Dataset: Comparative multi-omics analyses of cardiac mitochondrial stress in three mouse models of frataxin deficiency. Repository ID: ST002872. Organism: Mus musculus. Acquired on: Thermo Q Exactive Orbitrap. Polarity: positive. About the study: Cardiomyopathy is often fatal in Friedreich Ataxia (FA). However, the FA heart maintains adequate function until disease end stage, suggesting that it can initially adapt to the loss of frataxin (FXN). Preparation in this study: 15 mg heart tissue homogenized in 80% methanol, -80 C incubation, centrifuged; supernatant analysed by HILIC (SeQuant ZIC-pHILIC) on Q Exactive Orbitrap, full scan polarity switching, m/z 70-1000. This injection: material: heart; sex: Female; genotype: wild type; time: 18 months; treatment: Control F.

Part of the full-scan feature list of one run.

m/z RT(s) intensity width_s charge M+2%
88.112 314 1.0e6 4 - -
232.154 315 7.2e7 20 - -
254.136 315 6.5e5 17 - -
114.066 316 3.1e6 35 - -
95.060 316 7.7e5 25 - -
83.060 317 8.1e6 14 1 -
81.045 317 2.1e6 98 - -
118.086 319 1.4e6 16 - -
268.084 319 6.4e5 17 - -
160.133 320 1.3e6 16 1 -
164.092 320 6.7e5 14 1 -
268.104 321 2.2e8 18 1 1
269.101 321 2.5e6 21 - -
234.077 321 9.3e5 14 1 -
290.086 322 1.7e6 14 1 -
186.074 322 1.2e6 16 1 -
268.089 323 1.6e6 18 - -
114.091 325 1.5e6 15 - -
105.042 325 6.5e5 44 - -
83.060 326 7.8e6 10 - -
279.155 326 6.3e5 17 1 -
74.096 326 5.8e5 23 - -
118.086 327 1.6e6 43 - -
137.065 327 1.4e6 28 1 -
158.165 328 5.9e5 29 1 -
227.223 328 5.8e5 58 1 -
136.062 333 2.2e7 28 - -
274.089 333 1.2e6 10 1 -
276.180 334 7.1e6 15 1 1
236.164 336 9.8e5 23 1 -
95.060 336 7.9e5 34 - -
83.060 338 5.7e6 9 - -
180.138 338 8.6e5 24 1 -
146.118 339 1.5e6 8 - -
114.066 346 2.3e7 17 1 -
227.125 346 2.4e6 14 1 -
172.119 346 9.0e5 19 1 -
136.048 347 1.2e6 17 - -
123.055 348 2.9e6 54 - -
210.134 350 2.7e6 17 1 1
175.144 352 6.9e5 14 1 -
74.096 352 5.9e5 40 - -
230.139 356 1.1e6 14 1 -
171.149 357 2.7e6 114 - -
218.139 360 5.4e7 14 1 1
240.120 361 5.2e5 15 1 -
146.118 364 1.3e7 18 1 -
158.118 364 6.3e6 14 1 -
147.121 364 1.0e6 18 1 -
216.171 364 6.8e5 13 1 5
138.055 364 5.5e5 18 1 -
95.060 366 7.2e5 276 - -
241.154 367 8.5e6 19 1 1
83.060 369 6.7e6 16 - -
114.091 371 1.5e6 39 - -
229.143 371 1.0e6 15 - -
123.055 372 2.8e6 6 - -
251.136 372 1.9e6 14 1 -
229.164 372 9.8e5 15 1 99
318.191 374 5.4e5 14 1 -
229.155 375 1.5e8 16 1 1
457.302 375 2.0e6 11 1 4
230.152 375 1.1e6 16 - -
137.046 381 2.5e7 18 1 -
276.180 381 1.8e6 16 1 -
159.028 382 6.6e6 19 1 -
200.054 382 1.5e6 18 1 -
295.066 382 1.4e6 13 1 -
175.002 382 1.0e6 16 1 9
102.128 386 2.0e6 100 - -
74.096 386 7.3e5 71 - -
114.091 391 1.5e6 21 - -
144.102 393 1.0e7 5 - -
174.160 393 1.8e6 15 1 -
200.034 393 1.3e6 23 1 -
241.061 393 8.8e5 22 1 -
144.102 398 2.1e7 10 1 -
202.155 398 2.1e6 13 1 -
145.105 398 1.5e6 14 1 -
162.076 403 8.6e5 13 1 -
151.144 404 6.3e6 4 1 1
262.165 404 6.1e6 11 1 1
194.102 404 5.7e5 13 - -
219.170 405 1.7e6 9 1 -
166.086 406 2.6e7 14 1 -
151.144 406 1.2e7 7 1 -
76.076 406 5.6e6 10 1 -
114.066 406 2.8e6 10 - -
215.139 406 9.2e5 45 - -
120.081 408 7.3e6 13 1 49
123.055 410 2.9e6 38 - -
279.191 414 6.4e5 10 - -
204.115 415 3.0e6 18 - -
123.055 415 2.9e6 139 - -
114.091 415 1.8e6 12 - -
204.110 416 1.3e6 15 - -
204.139 418 7.1e5 15 - -
83.060 419 6.5e6 38 - -
226.105 419 5.6e6 16 1 -
144.102 419 1.2e6 17 - -
